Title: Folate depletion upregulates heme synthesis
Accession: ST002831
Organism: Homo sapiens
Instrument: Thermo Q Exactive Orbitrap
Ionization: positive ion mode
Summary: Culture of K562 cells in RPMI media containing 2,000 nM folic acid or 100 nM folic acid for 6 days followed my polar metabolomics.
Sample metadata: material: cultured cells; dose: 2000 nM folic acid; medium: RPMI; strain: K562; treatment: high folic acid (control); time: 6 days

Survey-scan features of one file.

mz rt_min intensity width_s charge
130.060 9.27 4.7e5 13 -
477.162 9.27 4.0e5 11 -
157.061 9.27 2.9e5 11 -
170.045 9.27 2.0e5 19 -
191.041 9.31 6.3e5 13 -
473.120 9.31 5.8e5 13 -
147.064 9.31 4.3e5 13 -
174.088 9.31 4.0e5 17 -
150.084 9.31 2.9e5 15 -
185.033 9.31 2.8e5 13 -
114.092 9.31 2.6e5 19 -
317.077 9.31 2.4e5 9 -
126.022 9.34 1.6e6 13 -
104.071 9.34 8.9e5 6 -
188.019 9.34 4.5e5 13 -
233.077 9.34 3.0e5 15 -
244.166 9.34 2.0e5 17 -
123.041 9.34 1.8e5 15 -
179.107 9.34 1.5e5 13 -
246.182 9.34 1.2e5 9 -
155.043 9.38 1.2e6 9 -
190.071 9.38 8.6e5 11 -
251.070 9.38 3.9e5 15 -
88.039 9.38 3.9e5 11 -
74.024 9.38 3.5e5 15 -
172.061 9.38 2.9e5 13 -
269.077 9.38 2.6e5 11 -
266.993 9.38 2.3e5 11 -
119.086 9.38 2.2e5 9 -
292.042 9.38 2.1e5 9 -
276.072 9.38 1.3e5 11 -
361.183 9.41 1.7e6 15 1
277.103 9.41 6.5e5 13 -
412.139 9.41 3.9e5 11 -
228.051 9.41 3.6e5 11 -
352.055 9.41 3.3e5 15 -
176.103 9.41 3.2e5 13 -
170.097 9.41 2.7e5 41 -
268.103 9.41 2.2e5 13 -
72.045 9.41 2.1e5 11 -
214.035 9.41 1.6e5 13 -
589.283 9.41 1.4e5 11 -
288.071 9.41 1.2e5 13 -
412.113 9.41 1.2e5 9 -
346.047 9.45 1.3e6 17 -
136.061 9.45 1.3e6 15 -
332.069 9.45 4.0e5 15 -
299.124 9.45 3.9e5 15 -
361.172 9.45 3.4e5 9 -
308.020 9.45 3.3e5 13 -
177.128 9.45 2.9e5 17 -
249.185 9.45 2.4e5 21 -
154.045 9.45 2.3e5 19 -
323.108 9.45 2.1e5 13 -
263.088 9.45 2.0e5 9 -
120.045 9.45 1.3e5 9 -
130.159 9.45 1.0e5 9 -
653.122 9.49 5.5e5 11 -
162.088 9.49 4.6e5 13 -
76.020 9.49 3.9e5 11 -
97.992 9.49 3.8e5 23 -
245.077 9.49 1.8e5 11 -
675.105 9.49 1.7e5 9 -
201.087 9.49 1.4e5 13 -
76.022 9.52 1.5e6 9 -
637.158 9.52 1.3e6 13 1
162.022 9.52 1.2e6 13 -
346.038 9.52 8.8e5 13 -
291.065 9.52 7.5e5 13 -
245.059 9.52 7.4e5 13 -
306.082 9.52 5.5e5 21 -
290.081 9.52 5.5e5 13 -
142.032 9.52 4.7e5 11 -
77.022 9.52 4.3e5 13 -
659.140 9.52 3.8e5 13 -
186.040 9.52 3.5e5 17 -
194.085 9.52 3.4e5 19 -
228.196 9.52 3.3e5 24 -
391.194 9.52 3.2e5 8 -
116.017 9.52 3.0e5 11 -
119.090 9.52 2.8e5 21 -
291.083 9.52 2.5e5 11 -
144.012 9.52 2.4e5 8 -
172.134 9.52 2.3e5 15 -
229.082 9.52 2.2e5 9 -
128.034 9.52 2.0e5 13 -
247.093 9.52 1.8e5 8 -
272.172 9.52 1.4e5 9 -
252.108 9.56 9.8e5 11 -
308.120 9.56 6.2e5 8 -
333.176 9.56 5.7e5 11 -
191.067 9.56 5.3e5 11 -
129.139 9.56 4.3e5 17 -
246.564 9.56 3.5e5 8 -
492.123 9.56 3.5e5 6 -
761.588 9.56 2.5e5 13 -
144.066 9.56 1.7e5 15 -
120.066 9.59 1.2e6 13 -
298.097 9.59 1.1e6 13 -
162.076 9.59 4.1e5 15 -
425.045 9.59 3.8e5 13 -
519.179 9.59 3.5e5 13 -
175.072 9.59 3.3e5 8 -
250.093 9.63 8.4e5 13 -
158.165 9.63 3.3e5 19 -
86.096 9.66 1.3e6 8 -
149.058 9.66 9.7e5 13 -
238.045 9.66 4.8e5 11 -
198.053 9.70 1.4e6 15 -
88.039 9.70 1.4e6 13 -
166.063 9.70 9.1e5 17 -
131.034 9.70 7.0e5 11 -
148.067 9.73 1.5e6 13 -
582.211 9.73 9.8e5 13 -
421.111 9.73 6.8e5 13 -
184.104 9.77 1.2e6 9 -
80.974 9.77 3.0e5 21 -
389.122 9.80 1.4e6 15 -
395.161 9.80 1.2e6 19 -
345.106 9.80 5.8e5 11 -
222.029 9.88 6.4e5 19 -
383.093 9.88 3.5e5 11 -
298.097 9.88 3.3e5 11 -
184.009 9.91 1.4e6 9 -
74.024 9.91 1.2e6 13 -
188.176 9.91 4.4e5 52 -
219.098 9.91 3.7e5 22 -
464.098 9.91 3.4e5 6 -
158.154 9.91 2.6e5 11 -
173.021 9.95 1.5e6 13 -
263.050 9.95 5.3e5 30 -
149.023 9.95 4.5e5 17 -
378.069 9.95 3.4e5 11 -
86.060 9.95 2.5e5 19 -
227.223 9.98 1.0e6 35 -
340.028 9.98 6.8e5 30 -
195.003 9.98 2.2e5 9 -
207.059 9.98 2.0e5 11 -
522.137 10.02 1.1e6 13 -
200.056 10.02 6.1e5 17 -
116.071 10.02 4.4e5 61 -
271.104 10.02 3.7e5 11 -
361.052 10.02 3.2e5 11 -
310.113 10.02 2.6e5 11 -
611.101 10.02 2.5e5 15 -
280.066 10.02 2.2e5 17 -
450.006 10.02 1.8e5 9 -
263.088 10.02 1.7e5 17 -
250.092 10.06 8.7e5 13 -
760.585 10.06 3.7e5 35 1
158.166 10.06 2.3e5 54 -
288.072 10.06 2.2e5 13 -
270.045 10.06 2.0e5 24 -
97.028 10.06 1.1e5 9 -
489.115 10.09 1.3e6 11 1
277.151 10.09 3.9e5 13 -
166.078 10.09 3.2e5 11 -
348.070 10.09 3.2e5 24 -
428.179 10.09 3.1e5 11 -
791.155 10.09 3.1e5 15 -
178.071 10.09 2.9e5 19 -
259.093 10.09 2.1e5 15 -
210.061 10.09 2.0e5 11 -
241.155 10.09 1.2e5 9 -
405.010 10.13 1.5e6 13 1
212.043 10.13 1.5e6 13 -
630.072 10.13 1.3e6 17 1
276.119 10.13 1.1e6 22 -
300.084 10.13 1.1e6 13 -
215.067 10.13 7.9e5 19 -
315.059 10.13 6.5e5 13 -
773.152 10.13 6.3e5 15 -
168.075 10.13 6.1e5 22 -
202.108 10.13 5.5e5 13 -
215.016 10.13 5.4e5 13 -
476.098 10.13 5.3e5 15 -
205.082 10.13 5.1e5 15 -
168.066 10.13 4.9e5 15 -
105.104 10.13 3.9e5 22 -
757.089 10.13 3.4e5 17 -
646.037 10.13 3.0e5 15 -
261.570 10.13 2.4e5 9 -
275.053 10.13 2.2e5 11 -
625.115 10.13 2.2e5 11 -
325.043 10.13 1.7e5 11 -
90.055 10.13 1.6e5 9 -
136.022 10.13 1.2e5 9 -
185.092 10.13 1.0e5 9 -
309.129 10.16 1.1e6 6 -
148.080 10.16 8.7e5 9 -
144.066 10.16 8.2e5 15 -
129.066 10.16 7.4e5 22 -
422.037 10.16 6.9e5 13 -
132.066 10.16 6.1e5 26 -
112.051 10.16 3.8e5 15 -
220.082 10.16 3.5e5 15 -
104.135 10.16 3.3e5 17 -
126.055 10.16 3.0e5 13 -
136.062 10.16 2.5e5 11 -
198.040 10.16 2.3e5 17 -
572.068 10.16 1.6e5 13 -
224.077 10.16 1.4e5 13 -
117.066 10.16 1.2e5 15 -
166.129 10.16 1.2e5 15 -
203.184 10.16 1.1e5 9 -
324.059 10.20 1.5e6 13 -
210.040 10.20 1.4e6 15 1
615.155 10.20 1.3e6 13 1
216.051 10.20 8.0e5 17 -
709.663 10.20 4.9e5 13 -
274.092 10.20 4.4e5 13 -
239.032 10.20 3.9e5 13 -
652.053 10.20 2.7e5 17 -
292.103 10.20 2.4e5 15 -
167.068 10.20 2.1e5 17 -
124.087 10.20 2.0e5 274 -
257.042 10.20 1.7e5 9 -
164.035 10.20 1.5e5 13 -
209.032 10.20 1.1e5 15 -
171.006 10.24 4.9e5 11 -
123.041 10.24 2.4e5 52 -
113.024 10.24 2.3e5 9 -
104.079 10.24 2.3e5 17 -
251.000 10.24 2.2e5 95 -
119.086 10.24 1.6e5 421 -
289.067 10.24 1.5e5 13 -
709.328 10.24 1.5e5 22 -
420.319 10.24 1.5e5 9 -
204.050 10.27 1.0e6 13 -
104.111 10.27 8.2e5 17 -
174.040 10.27 3.7e5 13 -
365.113 10.27 1.9e5 11 -
157.014 10.27 1.7e5 9 -
111.008 10.27 1.6e5 9 -
104.114 10.27 1.5e5 11 -
310.113 10.27 1.4e5 13 -
208.082 10.27 1.3e5 13 -
275.087 10.27 1.1e5 9 -
184.083 10.31 8.9e5 26 -
104.111 10.31 5.9e5 20 -
155.045 10.31 5.4e5 11 -
233.066 10.31 4.8e5 13 -
215.055 10.31 4.1e5 13 -
262.103 10.31 4.0e5 37 -
188.053 10.31 4.0e5 35 -
868.139 10.31 3.2e5 17 -
260.077 10.31 2.9e5 13 -
400.149 10.31 1.8e5 20 -
127.050 10.31 1.7e5 13 -
100.039 10.31 1.4e5 46 -
420.332 10.31 1.3e5 41 -
450.019 10.31 1.2e5 13 -
214.969 10.31 1.0e5 9 -
173.056 10.34 3.4e5 80 -
104.113 10.34 2.0e5 20 -
82.014 10.34 1.4e5 41 -
182.085 10.34 1.3e5 22 -
214.180 10.34 1.1e5 33 -
185.092 10.34 1.1e5 17 -
356.280 10.34 1.0e5 11 -
330.073 10.38 7.9e5 20 -
349.055 10.38 4.3e5 13 -
492.009 10.38 3.3e5 17 -
235.093 10.38 2.3e5 33 -
603.093 10.38 1.5e5 11 -
411.068 10.38 1.5e5 15 -
222.029 10.38 1.3e5 15 -
315.119 10.38 1.3e5 11 -
387.095 10.38 1.2e5 11 -
171.138 10.38 1.2e5 39 -
114.092 10.42 6.2e5 35 -
187.072 10.42 2.5e5 15 -
231.027 10.42 2.4e5 13 -
137.046 10.42 2.3e5 13 -
215.223 10.42 2.2e5 20 -
347.168 10.42 2.0e5 13 -
104.103 10.42 1.7e5 9 -
155.107 10.42 1.2e5 30 -
262.151 10.42 1.1e5 11 -
144.048 10.45 1.3e6 33 -
213.048 10.45 1.2e6 13 -
191.067 10.45 1.0e6 26 -
263.013 10.45 8.0e5 13 -
234.077 10.45 6.4e5 17 -
229.022 10.45 3.0e5 11 -
112.112 10.45 2.4e5 13 -
250.051 10.45 2.2e5 11 -
110.071 10.45 2.1e5 28 -
192.087 10.45 2.1e5 37 -
278.987 10.45 1.9e5 13 -
89.107 10.45 1.7e5 15 -
303.178 10.45 1.6e5 13 -
131.118 10.49 1.2e6 24 -
129.139 10.49 8.2e5 15 -
293.085 10.49 3.7e5 11 -
232.141 10.49 3.1e5 13 -
72.081 10.49 2.7e5 17 -
175.072 10.49 2.5e5 39 -
253.008 10.49 1.9e5 22 -
266.109 10.49 1.2e5 13 -
284.086 10.49 1.1e5 15 -
263.088 10.49 1.0e5 22 -
142.027 10.53 3.4e5 15 -
711.864 10.53 1.7e5 9 -
318.080 10.53 1.6e5 13 -
157.080 10.53 1.6e5 22 -
252.048 10.53 1.4e5 13 -
331.077 10.53 1.4e5 17 -
290.085 10.53 1.2e5 9 -
309.129 10.56 1.3e6 9 -
339.264 10.56 3.0e5 33 -
194.118 10.56 1.9e5 474 -
236.124 10.56 1.8e5 20 -
97.029 10.56 1.8e5 17 -
766.700 10.56 1.6e5 9 -
241.155 10.56 1.2e5 33 -
139.098 10.56 1.0e5 28 -
221.077 10.60 3.2e5 17 -
268.103 10.60 2.8e5 15 -
307.077 10.60 2.7e5 15 -
161.056 10.60 2.4e5 15 -
305.001 10.60 1.7e5 13 -
207.062 10.60 1.6e5 11 -
504.966 10.60 1.6e5 13 -
319.161 10.60 1.5e5 11 -
212.056 10.60 1.4e5 17 -
158.154 10.60 1.3e5 506 -
664.607 10.60 1.1e5 11 -
283.019 10.63 7.9e5 17 -
285.072 10.63 6.1e5 11 -
244.045 10.63 3.3e5 15 -
201.051 10.63 3.1e5 13 -
275.087 10.63 3.0e5 22 -
288.071 10.63 3.0e5 15 -
296.098 10.63 2.8e5 11 -
145.050 10.63 2.7e5 11 -
209.060 10.63 2.1e5 13 -
182.045 10.63 1.9e5 43 -
278.087 10.63 1.7e5 37 -
284.197 10.63 1.7e5 20 -
351.140 10.63 1.7e5 13 -
260.053 10.63 1.5e5 11 -
306.083 10.63 1.1e5 13 -
617.949 10.67 1.0e6 28 -
177.051 10.67 8.6e5 13 -
706.226 10.67 6.2e5 26 -
390.103 10.67 4.9e5 15 -
482.997 10.67 3.3e5 17 -
109.029 10.67 3.0e5 13 -
315.174 10.67 2.5e5 255 -
500.024 10.67 2.3e5 17 -
239.070 10.67 2.0e5 13 -
290.146 10.67 1.4e5 11 -
116.034 10.67 1.3e5 15 -
109.076 10.67 1.3e5 15 -
452.134 10.67 1.2e5 13 -
285.024 10.67 1.1e5 11 -
142.948 10.67 1.1e5 9 -
618.074 10.71 1.3e6 22 -
362.072 10.71 8.1e5 24 1
705.940 10.71 4.3e5 17 -
357.056 10.71 3.3e5 13 -
128.034 10.71 2.4e5 80 -
766.854 10.71 1.7e5 17 -
176.962 10.71 1.6e5 13 -
240.143 10.71 1.5e5 41 -
766.931 10.71 1.5e5 9 -
712.292 10.71 1.4e5 9 -
279.159 10.71 1.1e5 54 -
448.109 10.71 1.0e5 11 -
372.104 10.74 6.3e5 17 1
136.061 10.74 4.2e5 13 -
233.113 10.74 2.0e5 13 -
712.152 10.74 1.8e5 9 -
315.034 10.74 1.4e5 17 -
171.040 10.74 1.3e5 13 -
254.087 10.74 1.1e5 11 -
248.088 10.78 4.8e5 22 -
367.027 10.78 3.9e5 13 -
345.045 10.78 2.8e5 19 -
823.429 10.78 2.8e5 15 -
830.675 10.78 1.9e5 13 -
134.027 10.78 1.8e5 11 -
183.113 10.78 1.8e5 26 -
257.077 10.78 1.4e5 24 -
184.141 10.78 1.4e5 22 -
291.011 10.78 1.3e5 13 -
383.002 10.78 1.2e5 13 -
270.061 10.78 1.1e5 9 -
244.079 10.82 1.0e6 9 -
618.199 10.82 8.8e5 28 -
243.027 10.82 8.7e5 28 -
706.083 10.82 6.7e5 28 -
618.324 10.82 6.4e5 32 -
339.097 10.82 5.8e5 9 -
360.140 10.82 5.4e5 13 -
184.066 10.82 5.1e5 37 -
706.370 10.82 4.7e5 28 -
179.049 10.82 3.6e5 35 -
712.079 10.82 3.4e5 6 -
